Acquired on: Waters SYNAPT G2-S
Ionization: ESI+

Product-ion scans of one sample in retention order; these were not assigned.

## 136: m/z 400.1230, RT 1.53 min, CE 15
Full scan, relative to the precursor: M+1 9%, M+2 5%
# mass/charge,Intensity
132.0460,554
134.0609,488
150.0576,1000
151.0375,388
179.0565,322
262.8614,446
273.9207,298
309.7922,380
321.2105,273
341.2371,306

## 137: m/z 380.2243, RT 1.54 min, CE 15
# mass/charge,Intensity
195.0716,977
214.1177,1000
240.1667,727
256.9070,636
265.0920,932
279.7388,886
279.7945,682
297.8275,682
300.8430,636
353.3291,818

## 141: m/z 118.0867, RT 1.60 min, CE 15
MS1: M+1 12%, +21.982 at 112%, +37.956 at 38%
# mass/charge,Intensity
65.6755,1000

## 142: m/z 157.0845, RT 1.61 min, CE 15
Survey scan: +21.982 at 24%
# mass/charge,Intensity
69.9577,482
88.0179,404
95.9747,426
97.9703,353
116.0640,637
132.9039,489
139.0329,354
142.0648,766
143.0742,1000
154.0666,468

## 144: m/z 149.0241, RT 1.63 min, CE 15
# mass/charge,Intensity
112.9559,816
124.0201,1000
132.3630,639

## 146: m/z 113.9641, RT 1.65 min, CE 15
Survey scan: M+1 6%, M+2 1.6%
# mass/charge,Intensity
67.0358,1000
76.0996,954
85.8873,558
95.8727,721
102.9908,837
105.0754,419
107.8763,649

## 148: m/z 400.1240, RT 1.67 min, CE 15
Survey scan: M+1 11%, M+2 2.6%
# mass/charge,Intensity
132.0441,808
134.0328,555
138.0530,1000
157.0854,577
186.0927,769
199.9154,808
316.1562,500
317.0544,577
358.2664,750
373.1843,596

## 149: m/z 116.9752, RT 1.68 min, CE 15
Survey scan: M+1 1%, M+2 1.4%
# mass/charge,Intensity
60.9855,1000
72.2865,342
76.4877,342

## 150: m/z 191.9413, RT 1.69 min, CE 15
# mass/charge,Intensity
53.0399,570
113.9640,409
118.9186,312
132.9067,558
134.8949,581
134.9452,301
135.0455,1000
136.9328,323
140.9593,419
165.0721,387

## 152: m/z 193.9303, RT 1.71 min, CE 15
# mass/charge,Intensity
107.0479,1000
113.0628,448
116.9321,469
125.0645,479
131.1076,427
132.1224,521
135.0444,479
156.9606,375
158.9117,417
182.7909,406

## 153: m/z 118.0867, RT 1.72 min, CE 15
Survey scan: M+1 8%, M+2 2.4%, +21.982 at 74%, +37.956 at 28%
# mass/charge,Intensity
91.3810,177
118.0846,1000

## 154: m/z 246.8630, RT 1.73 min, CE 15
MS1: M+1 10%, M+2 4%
# mass/charge,Intensity
114.9750,492
127.8779,571
132.9602,317
136.8689,524
138.9625,612
144.9140,476
152.1055,1000
178.0954,444
207.7827,444
216.9419,333
